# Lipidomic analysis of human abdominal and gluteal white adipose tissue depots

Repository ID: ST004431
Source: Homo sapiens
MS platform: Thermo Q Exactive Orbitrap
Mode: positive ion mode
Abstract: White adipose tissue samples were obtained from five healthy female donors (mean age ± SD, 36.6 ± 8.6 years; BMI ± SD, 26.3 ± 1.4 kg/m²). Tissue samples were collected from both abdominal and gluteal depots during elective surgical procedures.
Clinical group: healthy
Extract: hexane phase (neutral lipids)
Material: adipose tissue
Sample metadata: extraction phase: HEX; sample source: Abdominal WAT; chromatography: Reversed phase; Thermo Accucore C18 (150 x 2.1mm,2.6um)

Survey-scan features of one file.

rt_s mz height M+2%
877 385.155 7.5e4 -
880 301.141 9.1e5 -
880 666.605 3.9e5 -
880 671.561 3.4e5 -
880 725.571 1.2e5 -
880 696.578 8.3e4 -
880 424.203 8.2e4 -
882 335.126 7.3e5 -
882 668.584 5.6e5 -
882 694.599 4.0e5 -
882 673.539 3.8e5 -
882 782.687 2.0e5 -
882 1072.330 1.2e5 -
882 862.788 8.3e4 -
885 787.643 1.6e5 -
885 340.394 7.4e4 -
887 549.919 8.5e4 -
887 670.562 7.9e4 -
887 884.737 7.7e4 -
887 455.314 7.5e4 -
890 677.513 7.8e5 14
890 423.200 3.5e5 -
890 508.546 2.7e5 -
890 265.217 1.0e5 -
890 690.562 1.0e5 -
890 906.846 7.2e4 -
893 299.111 2.4e5 -
893 863.676 1.1e5 -
893 530.407 1.0e5 -
893 266.173 7.6e4 -
893 429.261 7.0e4 -
895 654.617 7.5e5 -
895 638.657 5.1e5 -
895 758.630 2.6e5 -
895 341.305 2.5e5 -
895 763.586 1.6e5 -
895 911.727 1.0e5 -
898 834.719 8.1e5 -
898 839.675 6.9e5 -
898 781.675 8.8e4 -
898 259.191 8.4e4 -
901 634.615 3.0e5 -
901 454.294 9.9e4 -
901 279.181 7.8e4 -
904 808.704 7.6e5 -
904 813.659 6.8e5 -
904 349.061 1.1e5 -
904 268.199 7.8e4 -
904 433.332 7.5e4 -
906 619.528 8.8e5 -
906 614.573 4.0e5 -
906 452.235 8.1e4 -
909 906.261 1.2e6 70
909 860.735 8.1e5 -
909 865.691 7.2e5 -
909 364.343 9.8e4 -
912 648.630 4.4e5 -
912 719.855 8.5e4 -
914 878.746 2.6e5 -
914 442.126 9.6e4 -
914 296.231 9.2e4 -
914 836.771 8.8e4 -
914 333.300 8.5e4 -
917 765.602 1.3e6 -
917 755.561 7.9e5 15
917 912.768 4.9e5 -
917 930.777 4.6e5 -
917 917.722 4.6e5 -
917 904.761 4.5e5 -
917 781.576 2.9e5 -
917 935.734 2.0e5 -
917 909.718 1.8e5 -
917 853.730 1.4e5 -
917 852.730 1.2e5 -
920 778.656 2.0e5 -
920 550.418 9.8e4 -
920 812.730 8.8e4 -
920 651.336 8.3e4 -
920 396.907 7.4e4 -
922 628.602 1.2e6 -
922 794.688 2.5e5 -
922 409.332 2.3e5 -
922 799.643 1.9e5 -
922 383.316 1.6e5 -
925 755.656 1.1e5 -
925 933.795 9.4e4 -
925 281.174 9.3e4 -
925 789.681 8.8e4 -
925 301.901 8.8e4 -
927 791.618 1.3e6 17
927 807.591 3.2e5 -
927 358.854 7.5e4 -
930 768.672 2.1e5 -
930 773.626 1.7e5 -
930 907.679 1.0e5 -
933 670.600 1.0e6 -
933 886.751 8.6e5 -
933 891.707 7.1e5 -
933 675.555 6.0e5 -
933 677.513 3.8e5 -
933 394.302 1.4e5 -
933 637.971 1.2e5 -
933 702.538 9.5e4 -
933 644.495 8.7e4 -
936 782.583 6.3e5 -
936 787.539 4.5e5 -
936 784.646 3.2e5 -
936 515.893 2.5e5 -
936 789.601 2.1e5 -
936 272.945 9.8e4 -
938 648.631 8.5e5 -
938 622.615 5.3e5 -
938 269.227 2.5e5 -
938 853.691 9.7e4 -
938 827.675 9.6e4 -
941 644.597 4.1e5 -
941 822.719 1.1e5 -
944 817.633 5.3e5 19
944 813.683 4.3e5 -
944 425.216 2.1e5 -
944 833.607 1.4e5 -
944 460.364 8.3e4 -
946 414.270 1.1e6 -
946 722.631 1.0e6 -
946 536.439 7.6e5 -
946 727.586 6.7e5 -
946 743.560 1.3e5 -
946 417.346 1.2e5 -
946 710.594 9.8e4 -
946 427.847 9.3e4 -
946 372.167 9.2e4 -
946 378.901 7.7e4 -
949 810.663 2.1e5 -
949 369.888 1.8e5 -
949 507.139 1.1e5 -
949 432.281 8.5e4 -
952 696.615 1.4e6 -
952 701.570 9.1e5 -
952 717.543 1.7e5 -
952 422.882 1.6e5 -
952 336.129 1.6e5 -
954 437.876 2.5e5 -
954 779.617 2.0e5 -
954 830.691 9.5e4 -
954 862.787 8.3e4 -
954 614.820 8.0e4 -
957 441.298 3.8e5 -
957 478.845 1.3e5 -
960 620.635 1.2e6 -
960 810.719 8.5e5 -
960 748.646 7.3e5 -
960 815.673 6.5e5 -
960 642.617 5.0e5 -
960 753.602 4.5e5 -
960 342.869 9.9e4 -
960 505.391 8.2e4 -
962 843.703 7.8e5 -
962 365.106 2.0e5 -
962 845.713 1.2e5 -
965 980.279 8.0e5 77
965 817.688 3.3e5 -
965 493.426 2.4e5 -
965 879.706 1.7e5 -
968 521.457 2.5e5 -
968 874.750 2.3e5 -
968 583.880 1.9e5 -
968 312.326 1.4e5 -
968 774.547 1.3e5 -
968 805.632 1.0e5 -
970 467.410 4.7e5 -
970 710.565 2.4e5 -
970 257.190 1.2e5 -
970 872.773 1.0e5 -
973 812.677 9.5e5 -
973 932.791 8.7e5 -
973 911.735 6.4e5 -
973 439.379 4.8e5 -
973 883.679 4.7e5 -
973 937.751 4.1e5 -
973 774.661 3.4e5 -
973 800.677 2.6e5 -
973 754.654 2.2e5 -
973 848.735 1.8e5 -
973 465.394 1.7e5 -
973 684.553 1.7e5 -
973 809.705 1.5e5 -
976 935.710 3.6e5 -
976 835.604 1.9e5 -
976 491.410 1.8e5 -
978 838.693 7.8e5 -
978 636.630 4.7e5 -
978 857.663 3.6e5 -
978 658.612 2.9e5 -
981 825.772 1.2e5 -
981 829.689 1.1e5 -
981 644.495 9.8e4 -
984 909.695 7.3e5 -
984 880.758 3.1e5 -
984 736.577 2.8e5 -
984 411.347 2.4e5 -
984 945.753 2.2e5 -
984 702.864 1.8e5 -
984 793.708 1.4e5 -
984 308.280 1.2e5 -
984 411.172 1.1e5 -
986 798.661 5.2e5 -
986 806.687 3.5e5 -
986 437.363 3.2e5 -
986 881.761 3.1e5 -
986 782.686 2.0e5 -
986 956.793 1.3e5 -
989 447.905 3.7e5 -
989 940.798 2.0e5 -
989 439.151 1.8e5 -
989 312.253 1.3e5 -
989 578.523 1.2e5 -
989 336.311 1.2e5 -
989 372.166 1.1e5 -
992 780.671 2.8e5 -
992 283.264 2.5e5 -
992 523.473 2.1e5 -
992 251.001 1.5e5 -
992 641.839 1.2e5 -
992 358.151 1.1e5 -
995 839.696 4.3e5 -
995 843.648 3.6e5 -
995 425.135 2.3e5 -
995 824.732 1.5e5 -
995 257.190 1.1e5 -
997 656.632 6.5e5 -
997 851.753 2.6e5 -
997 855.745 2.2e5 -
1000 843.729 5.4e5 -
1000 832.703 3.5e5 -
1000 328.082 1.8e5 -
1000 930.817 1.6e5 -
1000 804.671 1.5e5 -
1003 362.927 8.2e5 -
1003 864.709 7.8e5 -
1003 540.470 5.8e5 -
1003 869.664 4.6e5 -
1003 833.606 3.8e5 -
1003 902.781 3.2e5 -
1003 855.705 3.0e5 -
1003 916.742 2.8e5 -
1003 907.737 2.7e5 -
1003 634.877 2.2e5 -
1003 624.848 2.0e5 -
1003 837.662 1.2e5 -
1003 256.264 1.2e5 -
1003 433.332 9.9e4 -
1005 745.575 5.7e5 -
1005 876.765 5.6e5 -
1005 881.721 5.0e5 -
1005 710.599 1.3e5 -
1008 565.603 2.6e5 -
1008 505.864 1.9e5 -
1008 351.100 1.3e5 -
1008 277.217 1.1e5 -
1008 422.327 1.0e5 -
1011 719.560 4.6e5 -
1011 488.873 3.3e5 -
1011 797.607 3.1e5 -
1011 270.978 1.8e5 -
1011 336.129 1.3e5 -
1011 265.217 1.1e5 -
1014 536.439 9.9e5 -
1014 650.646 8.3e5 -
1014 672.628 5.9e5 -
1014 771.591 5.8e5 -
1016 1054.298 7.6e5 93
1016 732.617 5.7e5 -
1016 352.898 4.1e5 -
1016 415.273 1.3e5 -
1016 469.330 1.2e5 -
1016 430.244 1.2e5 -
1019 871.679 1.5e6 -
1019 313.144 8.2e5 -
1019 420.886 5.4e5 -
1019 369.126 5.1e5 -
1019 887.653 3.3e5 -
1019 385.179 2.2e5 -
1019 830.688 1.9e5 -
1019 259.133 1.6e5 -
1019 527.435 1.4e5 -
1022 807.648 9.9e5 14
1022 279.160 8.1e5 -
1022 913.668 6.9e5 -
1022 885.694 5.0e5 -
1022 294.939 3.2e5 -
1022 744.654 2.9e5 -
1022 890.728 2.4e5 -
1022 823.624 1.9e5 -
1022 410.857 1.8e5 -
1022 311.929 1.7e5 -
1022 256.962 1.4e5 -
1022 416.374 1.2e5 -
1022 549.508 9.7e4 -
1024 379.917 3.1e5 -
1024 738.625 2.3e5 -
1027 872.682 8.8e5 -
1027 327.078 8.2e5 -
1027 329.005 7.2e5 -
1027 861.637 6.7e5 -
1027 847.670 5.8e5 -
1027 556.861 2.8e5 -
1027 943.758 2.0e5 -
1027 302.145 1.3e5 -
1030 908.791 4.8e5 -
1030 566.890 3.5e5 -
1032 937.725 8.0e5 33
1032 850.750 5.4e5 -
1032 833.664 4.2e5 -
1032 856.705 2.9e5 -
1032 860.683 2.0e5 -
1032 882.771 1.7e5 -
1035 521.457 1.4e6 -
1035 796.738 2.9e5 -
1035 743.673 2.5e5 -
1035 857.760 1.9e5 -
1035 692.836 1.4e5 -
1038 828.707 1.4e6 -
1038 738.717 8.3e5 -
1038 942.810 6.0e5 -
1038 851.790 5.4e5 -
1038 828.593 5.1e5 -
1038 801.574 3.6e5 -
1038 879.589 3.3e5 -
1038 721.636 3.2e5 -
1038 769.703 3.0e5 -
1038 281.248 2.2e5 -
1038 883.777 2.2e5 -
1038 948.774 2.1e5 -
1038 637.469 1.4e5 -
1040 493.426 1.3e6 -
1040 808.702 1.2e6 -
1040 863.635 1.1e6 -
1040 549.489 8.6e5 -
1040 826.689 4.7e5 -
1040 253.216 1.6e5 -
1043 465.394 1.3e6 -
1043 601.520 5.0e5 -
1043 853.609 3.2e5 -
1043 291.253 2.6e5 -
1043 931.621 2.4e5 -
1043 833.704 1.9e5 -
1043 453.326 1.8e5 -
1046 764.619 1.2e6 -
1046 519.442 9.8e5 -
1046 790.753 9.5e5 -
1046 782.686 7.6e5 28
1046 547.473 7.0e5 -
1046 930.812 5.4e5 -
1046 934.805 5.1e5 -
1046 802.580 3.7e5 -
1046 854.776 2.6e5 -
1046 277.129 2.0e5 -
1046 370.129 1.3e5 -
1048 800.676 1.4e6 -
1048 523.473 1.2e6 -
1048 575.504 8.6e5 -
1048 852.762 6.2e5 -
1048 854.609 4.4e5 -
1048 821.729 3.8e5 -
1048 447.279 3.3e5 -
1048 973.595 3.2e5 -
1048 905.609 3.2e5 -
1048 263.237 2.8e5 -
1048 747.652 2.8e5 -
1048 710.594 1.8e5 -
1048 599.505 1.6e5 -
1051 816.628 1.3e6 -
1051 491.410 1.1e6 -
1051 816.644 8.5e5 -
1051 889.649 8.0e5 -
1051 749.563 7.5e5 -
1051 827.589 5.3e5 -
1051 766.588 4.7e5 -
1051 816.605 3.8e5 -
1051 916.745 3.3e5 -
1051 816.833 2.8e5 -
1051 769.558 2.6e5 -
1051 900.803 2.2e5 -
1051 957.638 2.2e5 -
1051 729.520 1.6e5 -
1051 615.455 1.5e5 -
1054 932.829 4.6e5 -
1054 332.332 3.1e5 -
1054 636.666 2.9e5 -
1054 879.622 2.7e5 -
1056 854.724 1.4e6 -
1056 863.692 1.1e6 -
1056 864.696 1.0e6 -
1056 909.752 1.0e6 -
1056 908.750 6.3e5 -
1056 901.648 5.2e5 -
1056 853.770 3.8e5 -
1056 799.685 3.3e5 -
1056 859.679 2.9e5 -
1056 816.581 2.2e5 -
